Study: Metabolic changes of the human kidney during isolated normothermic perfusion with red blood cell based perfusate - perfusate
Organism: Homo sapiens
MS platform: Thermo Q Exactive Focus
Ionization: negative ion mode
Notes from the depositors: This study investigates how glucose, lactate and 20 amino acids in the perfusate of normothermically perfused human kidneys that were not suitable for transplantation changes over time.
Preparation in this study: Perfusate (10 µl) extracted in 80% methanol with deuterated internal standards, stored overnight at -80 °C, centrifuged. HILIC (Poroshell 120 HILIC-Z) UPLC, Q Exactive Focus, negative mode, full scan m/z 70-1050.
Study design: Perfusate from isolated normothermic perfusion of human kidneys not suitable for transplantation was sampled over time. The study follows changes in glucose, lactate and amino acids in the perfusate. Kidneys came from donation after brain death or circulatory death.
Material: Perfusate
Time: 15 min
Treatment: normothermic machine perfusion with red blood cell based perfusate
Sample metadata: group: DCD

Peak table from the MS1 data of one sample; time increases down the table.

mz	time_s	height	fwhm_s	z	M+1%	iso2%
171.012	120	1.1e5	3	-	-	-
166.023	120	1.1e5	10	-	-	-
199.035	120	5.1e4	9	-	-	-
353.200	120	4.4e4	4	-	-	-
367.358	120	1.9e5	3	1	25	-
213.964	120	1.6e5	8	-	-	-
236.096	120	1.2e5	7	-	-	-
309.280	120	1.0e5	3	-	-	-
305.248	120	9.7e4	3	-	-	-
307.264	120	8.1e4	2	-	-	-
94.990	120	8.0e4	8	-	-	-
339.208	120	7.5e4	2	-	-	-
395.389	120	7.2e4	3	-	-	-
381.373	120	7.1e4	3	-	-	-
192.990	120	7.1e4	7	-	-	-
199.064	120	7.0e4	7	-	-	-
295.264	120	6.9e4	2	-	-	-
180.033	120	6.8e4	7	-	-	-
256.994	120	6.4e4	12	-	-	-
157.005	120	6.0e4	8	-	-	-
353.342	120	6.0e4	1	-	-	-
185.049	120	5.2e4	7	-	-	-
363.251	120	5.1e4	2	-	-	-
197.038	120	4.9e4	10	-	-	-
270.088	120	4.9e4	5	-	-	-
173.990	120	3.8e4	6	-	-	-
202.997	120	3.5e4	4	-	-	-
339.199	120	2.9e5	8	1	23	14
375.220	120	2.6e5	2	-	-	-
365.267	120	1.4e5	2	-	-	-
344.286	120	1.1e5	2	-	-	-
363.209	120	9.3e4	2	-	-	-
343.266	120	8.8e4	2	-	-	-
339.326	120	8.6e4	3	-	-	-
297.279	120	8.1e4	3	-	-	-
225.070	120	7.9e4	3	-	-	-
341.249	120	4.7e4	1	-	-	-
131.973	120	4.0e4	10	-	-	-
192.034	120	3.8e4	6	-	-	-
88.004	120	3.5e4	7	-	-	-
252.127	120	3.2e4	5	-	-	-
115.040	121	2.0e5	9	-	-	-
343.285	121	1.8e5	2	-	-	-
341.223	121	1.5e5	2	-	-	-
137.024	121	1.4e5	3	-	-	-
329.269	121	7.7e4	2	-	-	-
197.060	121	6.8e4	7	-	-	-
160.046	121	5.7e4	7	-	-	-
136.028	121	5.0e4	7	-	-	-
250.112	121	4.9e4	7	-	-	-
446.188	121	4.2e4	5	-	-	-
313.191	121	2.4e5	2	-	-	-
315.209	121	2.2e5	3	1	30	37
511.473	121	2.2e5	1	-	-	-
280.992	121	2.0e5	2	-	-	-
337.236	121	2.0e5	2	-	-	-
179.057	121	1.6e5	3	-	-	-
427.379	121	1.5e5	3	-	-	-
539.505	121	1.4e5	2	-	-	-
301.217	121	1.3e5	2	-	-	-
349.205	121	1.3e5	2	-	-	-
542.318	121	1.3e5	1	-	-	-
168.999	121	1.2e5	8	-	-	-
168.052	121	1.0e5	4	-	-	-
329.922	121	9.0e4	11	-	-	-
315.041	121	8.9e4	8	-	-	-
315.189	121	8.7e4	1	-	-	-
152.002	121	8.4e4	3	-	-	-
215.033	121	8.1e4	9	-	-	-
425.363	121	8.0e4	4	-	-	-
309.174	121	8.0e4	8	-	-	-
289.193	121	7.9e4	2	-	-	-
570.351	121	7.8e4	2	-	-	-
365.237	121	7.2e4	3	-	-	-
124.991	121	6.8e4	7	-	-	-
243.036	121	6.5e4	3	-	-	-
197.031	121	5.2e4	6	-	-	-
219.058	121	4.8e4	5	-	-	-
295.108	121	4.5e4	5	-	-	-
133.992	121	4.5e4	4	-	-	-
378.312	121	4.3e4	1	-	-	-
172.106	121	3.9e4	2	-	-	-
187.028	121	3.8e4	1	-	-	-
280.070	121	3.7e4	9	-	-	-
213.186	121	2.6e5	3	-	-	-
349.352	121	2.4e5	2	-	-	-
398.486	121	2.3e5	3	1	29	-
143.153	121	2.3e5	9	-	-	-
510.611	121	2.0e5	2	-	-	-
239.201	121	1.9e5	2	-	-	-
327.253	121	1.8e5	2	-	-	-
332.915	121	1.7e5	9	-	-	-
313.386	121	1.5e5	2	-	-	-
404.014	121	1.3e5	4	-	-	-
336.374	121	1.3e5	2	-	-	-
187.097	121	1.2e5	2	-	-	-
292.344	121	1.2e5	2	-	-	-
312.330	121	1.1e5	1	-	-	-
338.961	121	1.1e5	2	-	-	-
323.189	121	1.1e5	2	-	-	-
217.061	121	1.1e5	9	-	-	-
279.994	121	9.4e4	2	-	-	-
300.376	121	9.3e4	2	-	-	-
251.352	121	9.2e4	3	-	-	-
421.330	121	9.1e4	2	-	-	-
341.269	121	8.5e4	3	-	-	-
302.984	121	8.2e4	4	-	-	-
337.204	121	8.1e4	2	-	-	-
173.082	121	7.2e4	2	-	-	-
289.342	121	7.0e4	2	-	-	-
251.201	121	5.7e4	2	-	-	-
218.992	121	5.7e4	3	-	-	-
76.970	121	5.2e4	9	-	-	-
377.451	121	5.1e4	2	-	-	-
204.029	121	4.6e4	4	-	-	-
204.976	121	4.4e4	9	-	-	-
434.892	121	3.9e4	3	-	-	-
302.066	121	3.9e4	8	-	-	-
131.973	122	1.1e5	3	-	-	-
248.080	122	9.9e4	4	-	-	-
223.170	122	9.5e4	2	-	-	-
243.992	122	8.5e4	1	-	-	-
418.060	122	8.3e4	2	-	-	-
229.058	122	8.0e4	2	-	-	-
238.343	122	7.2e4	2	-	-	-
326.048	122	7.1e4	9	-	-	-
397.479	122	6.3e4	2	-	-	-
397.332	122	6.3e4	3	-	-	-
214.047	122	6.2e4	2	-	-	-
313.238	122	5.7e4	3	-	-	-
131.957	122	5.5e4	8	-	-	-
236.056	122	4.9e4	8	-	-	-
276.931	122	4.4e4	7	-	-	-
382.010	122	2.7e5	4	-	-	-
185.154	122	1.9e5	3	-	-	-
272.063	122	1.3e5	4	-	-	-
108.902	122	1.0e5	10	-	-	-
178.959	122	1.0e5	8	-	-	-
331.918	122	9.2e4	10	-	-	-
165.894	122	9.1e4	3	-	-	-
439.969	122	8.6e4	8	-	-	-
437.972	122	8.1e4	5	-	-	-
97.965	122	8.0e4	10	-	-	-
208.845	122	5.7e4	9	-	-	-
176.961	122	5.7e4	5	-	-	-
197.076	122	5.1e4	9	-	-	-
157.976	122	4.5e4	2	-	-	-
231.921	122	4.1e4	10	-	-	-
123.021	122	3.6e4	9	-	-	-
297.243	122	2.9e5	3	1	20	-
121.944	122	2.1e5	14	-	-	-
152.883	122	2.0e5	14	-	-	-
150.886	122	1.9e5	12	-	-	-
145.050	122	1.3e5	2	-	-	-
197.154	122	1.0e5	4	-	-	-
241.012	122	1.0e5	6	-	-	-
142.973	122	9.8e4	3	-	-	-
136.878	122	8.5e4	4	-	-	-
299.259	122	8.4e4	5	-	-	-
280.937	122	5.7e4	4	-	-	-
200.931	122	5.1e4	1	-	-	-
116.010	122	5.1e4	19	-	-	-
224.007	122	4.9e4	3	-	-	-
233.918	122	4.8e4	10	-	-	-
369.300	122	4.4e4	2	-	-	-
266.804	122	3.6e4	7	-	-	-
166.835	123	1.7e5	5	-	-	-
110.899	123	8.7e4	10	-	-	-
163.896	123	8.7e4	3	-	-	-
159.076	123	6.4e4	20	-	-	-
196.903	123	6.0e4	3	-	-	-
150.075	123	5.6e4	7	-	-	-
299.222	123	4.8e4	2	-	-	-
189.140	123	1.5e5	16	-	-	-
155.108	123	9.5e4	2	-	-	-
295.228	123	8.6e4	2	-	-	-
167.836	123	5.3e4	1	-	-	-
248.973	123	1.8e5	29	-	-	-
146.115	123	1.5e5	2	-	-	-
448.089	123	1.4e5	2	-	-	-
311.223	123	7.1e4	4	-	-	-
227.129	123	7.0e4	7	-	-	-
258.921	123	5.0e4	8	-	-	-
329.152	124	2.5e5	4	1	18	-
271.228	124	1.3e5	4	-	-	-
169.834	124	8.0e4	5	-	-	-
319.152	124	7.3e4	5	-	-	-
189.113	124	2.3e5	5	-	-	-
211.095	124	2.1e5	3	-	-	-
301.238	124	1.9e5	4	-	-	-
148.096	124	1.1e5	22	-	-	-
240.099	124	8.1e4	4	-	-	-
277.202	124	1.8e5	3	-	-	-
595.493	124	1.5e5	5	1	50	-
266.187	124	1.5e5	12	-	-	-
138.875	124	1.3e5	8	-	-	-
113.097	124	1.1e5	28	-	-	-
236.105	124	1.1e5	4	-	-	-
142.209	124	1.0e5	4	-	-	-
269.212	124	9.6e4	4	-	-	-
135.093	124	9.3e4	5	-	-	-
175.124	124	9.3e4	8	-	-	-
118.005	124	5.2e4	3	-	-	-
243.033	124	4.5e4	4	-	-	-
125.097	124	1.3e5	4	-	-	-
153.868	124	1.3e5	6	-	-	-
434.991	124	1.2e5	4	-	-	-
144.015	124	1.1e5	2	-	-	-
140.873	124	8.1e4	6	-	-	-
71.013	124	7.2e4	3	-	-	-
577.483	124	5.2e4	4	-	-	-
161.108	125	1.3e5	4	-	-	-
241.085	125	1.2e5	3	-	-	-
213.149	125	1.2e5	5	-	-	-
159.076	125	1.0e5	4	-	-	-
331.149	125	9.0e4	3	-	-	-
244.155	125	8.0e4	4	-	-	-
127.001	125	7.3e4	9	-	-	-
575.467	125	7.0e4	3	-	-	-
449.362	125	5.9e4	8	-	-	-
206.942	125	2.9e5	48	-	-	-
185.118	125	1.8e5	21	-	-	-
345.054	125	1.7e5	6	-	-	-
355.063	125	1.6e5	6	-	-	-
432.994	125	1.5e5	4	-	-	-
150.002	125	1.2e5	7	-	-	-
305.198	125	9.7e4	4	-	-	-
193.108	125	8.9e4	5	-	-	-
268.801	125	8.7e4	8	-	-	-
325.200	125	8.1e4	4	-	-	-
250.144	125	6.1e4	7	-	-	-
411.026	125	3.8e4	4	-	-	-
488.969	125	1.3e5	5	-	-	-
201.122	125	1.2e5	8	-	-	-
310.081	125	7.9e4	6	-	-	-
226.018	126	2.7e5	6	-	-	-
192.911	126	9.6e4	35	-	-	-
241.181	126	6.2e4	2	-	-	-
130.096	126	6.0e4	8	-	-	-
256.994	126	4.5e4	2	-	-	-
172.088	126	1.3e5	65	-	-	-
393.036	126	1.2e5	5	-	-	-
194.093	126	6.7e4	7	-	-	-
285.207	126	4.8e4	2	-	-	-
333.131	126	4.1e4	3	-	-	-
247.084	126	3.7e4	2	-	-	-
275.090	126	9.6e4	5	-	-	-
210.842	126	7.9e4	9	-	-	-
593.478	126	7.7e4	7	-	-	-
83.033	126	7.5e4	64	-	-	-
234.976	126	6.2e4	3	-	-	-
270.798	126	6.0e4	5	-	-	-
234.803	126	5.4e4	8	-	-	-
228.963	126	5.0e4	4	-	-	-
311.073	126	4.3e4	2	-	-	-
372.072	126	3.9e4	3	-	-	-
215.165	127	8.3e4	8	-	-	-
137.072	127	4.0e4	29	-	-	-
539.431	127	3.8e4	4	-	-	-
182.028	127	1.7e5	6	-	-	-
161.108	127	8.4e4	10	-	-	-
208.845	127	5.7e4	8	-	-	-
169.087	127	4.6e4	5	-	-	-
197.038	127	4.0e4	7	-	-	-
139.017	127	4.0e4	2	-	-	-
347.050	127	6.1e4	5	-	-	-
160.955	127	6.1e4	3	-	-	-
163.008	127	4.5e4	15	-	-	-
132.970	127	3.1e4	6	-	-	-
118.969	128	4.7e4	40	-	-	-
159.156	128	3.6e4	3	-	-	-
233.800	128	3.5e4	7	-	-	-
101.061	128	2.6e5	14	-	-	-
228.803	129	4.0e4	7	-	-	-
165.092	129	3.1e4	6	-	-	-
196.903	129	7.2e4	27	-	-	-
161.914	129	6.2e4	18	-	-	-
151.043	129	3.7e4	29	-	-	-
143.152	130	1.4e5	2	-	-	-
371.078	130	1.5e5	27	-	-	-
161.108	130	7.5e4	14	-	-	-
167.837	130	5.4e4	19	-	-	-
142.020	131	1.0e5	23	-	-	-
181.087	131	3.6e4	7	-	-	-
163.077	131	3.5e4	33	-	-	-
156.998	131	5.2e4	33	-	-	-
97.965	131	4.3e4	45	-	-	-
154.881	131	4.2e4	21	-	-	-
316.890	131	1.0e5	30	-	-	-
156.001	132	7.9e4	37	-	-	-
315.894	132	3.2e4	16	-	-	-
195.906	133	2.8e5	59	-	-	-
189.861	133	3.4e4	23	-	-	-
182.861	133	7.9e4	92	-	-	-
171.832	133	4.6e4	30	-	-	-
201.983	133	3.3e4	21	-	-	-
180.856	134	3.5e4	91	-	-	-
125.900	135	3.2e4	8	-	-	-
169.834	135	7.0e4	48	-	-	-
188.137	135	6.6e4	18	-	-	-
279.960	135	3.5e4	40	-	-	-
284.055	135	3.5e4	7	-	-	-
136.028	135	4.4e4	10	-	-	-
162.934	137	3.7e4	9	-	-	-
161.108	139	7.4e4	30	-	-	-
204.942	139	3.8e4	31	-	-	-
206.973	139	3.1e4	14	-	-	-
168.999	140	1.2e5	18	-	-	-
229.020	140	5.6e4	14	-	-	-
182.856	141	6.6e4	91	-	-	-
204.976	142	7.0e4	12	-	-	-
143.063	142	3.8e4	3	-	-	-
143.155	142	3.6e4	4	-	-	-
159.155	143	3.2e4	9	-	-	-
180.859	144	1.9e5	93	-	-	-
178.859	145	1.3e5	93	-	-	-
162.934	146	3.5e4	19	-	-	-
136.863	147	1.5e5	78	-	-	-
161.107	147	5.8e4	9	-	-	-
197.031	147	3.9e4	23	-	-	-
176.859	148	8.6e4	93	-	-	-
179.860	158	6.9e4	93	-	-	-
242.176	158	6.4e4	43	-	-	-
159.156	160	3.7e4	12	-	-	-
353.160	161	8.7e4	17	1	29	-
159.050	161	3.1e4	4	-	-	-
113.061	161	5.3e4	31	-	-	-
325.055	161	5.2e4	102	-	-	-
196.082	162	4.6e4	34	-	-	-
197.076	164	1.7e5	34	1	12	-
159.049	165	3.9e4	18	-	-	-
88.012	171	6.5e4	41	-	-	-
177.860	171	1.3e5	94	-	-	-
216.961	172	4.7e4	24	-	-	-
151.061	173	1.4e5	28	-	-	-
267.073	175	5.5e4	24	-	-	-
118.001	176	1.2e5	94	-	-	-
232.987	176	3.5e4	20	-	-	-
174.861	177	1.2e5	92	-	-	-
124.991	177	1.1e5	32	-	-	-
280.042	177	5.8e4	20	-	-	-
230.990	179	8.4e4	20	-	-	-
281.036	179	2.1e5	21	1	12	-
239.021	180	3.4e4	19	-	-	-
202.928	180	5.6e4	90	-	-	-
243.062	181	8.1e4	21	-	-	-
179.856	181	3.7e4	91	-	-	-
122.033	185	3.4e4	20	-	-	-
836.669	186	3.2e4	6	-	-	-
236.096	187	3.7e4	46	-	-	-
497.658	187	3.3e4	4	-	-	-
255.064	187	3.1e4	29	-	-	-
837.335	189	4.3e4	11	-	-	-
319.240	190	4.1e4	55	-	-	-
134.989	190	3.6e4	25	-	-	-
198.934	191	7.9e4	91	-	-	-
259.936	191	5.2e4	113	-	-	-
279.011	193	9.5e4	24	-	-	-
327.485	193	5.4e4	23	-	-	-
281.008	193	3.2e4	24	-	-	-
92.025	194	1.7e5	28	-	-	-
127.026	194	4.0e4	26	-	-	-
837.001	194	3.9e4	12	-	-	-
517.990	194	3.4e4	23	-	-	-
136.028	194	1.5e5	27	-	-	-
174.008	194	6.3e4	26	-	-	-
152.029	195	9.3e4	28	-	-	-
497.659	195	3.2e4	22	-	-	-
409.986	195	5.2e4	24	-	-	-
187.003	195	4.8e4	27	-	-	-
158.049	195	3.5e4	37	-	-	-
836.670	195	3.2e4	16	-	-	-
836.004	196	4.1e4	5	-	-	-
248.979	196	1.3e5	29	-	-	-
313.908	196	3.8e4	31	-	-	-
839.997	196	3.7e4	24	-	-	-
301.982	196	1.1e5	35	-	-	-
356.982	196	7.5e4	28	-	-	-
331.479	196	5.4e4	22	-	-	-
458.995	196	3.2e4	29	-	-	-
250.976	197	9.2e4	29	-	-	-
354.985	197	7.1e4	24	-	-	-
355.984	197	6.2e4	24	-	-	-
499.656	197	4.4e4	18	-	-	-
515.992	197	4.0e4	15	-	-	-
463.987	197	3.8e4	19	-	-	-
257.939	197	1.6e5	120	-	-	-
277.014	197	9.4e4	25	-	-	-
224.007	197	7.6e4	62	-	-	-
96.988	197	4.0e4	30	-	-	-
411.983	197	3.6e4	7	-	-	-
694.665	197	3.2e4	26	-	-	-
176.952	198	4.6e4	31	-	-	-
180.947	198	3.2e4	33	-	-	-
222.010	198	5.9e4	53	-	-	-
312.908	198	1.3e5	43	-	-	-
357.981	198	3.8e4	24	-	-	-
99.926	198	3.5e4	49	-	-	-
945.002	198	3.1e4	5	-	-	-
281.054	199	6.1e4	28	-	-	-
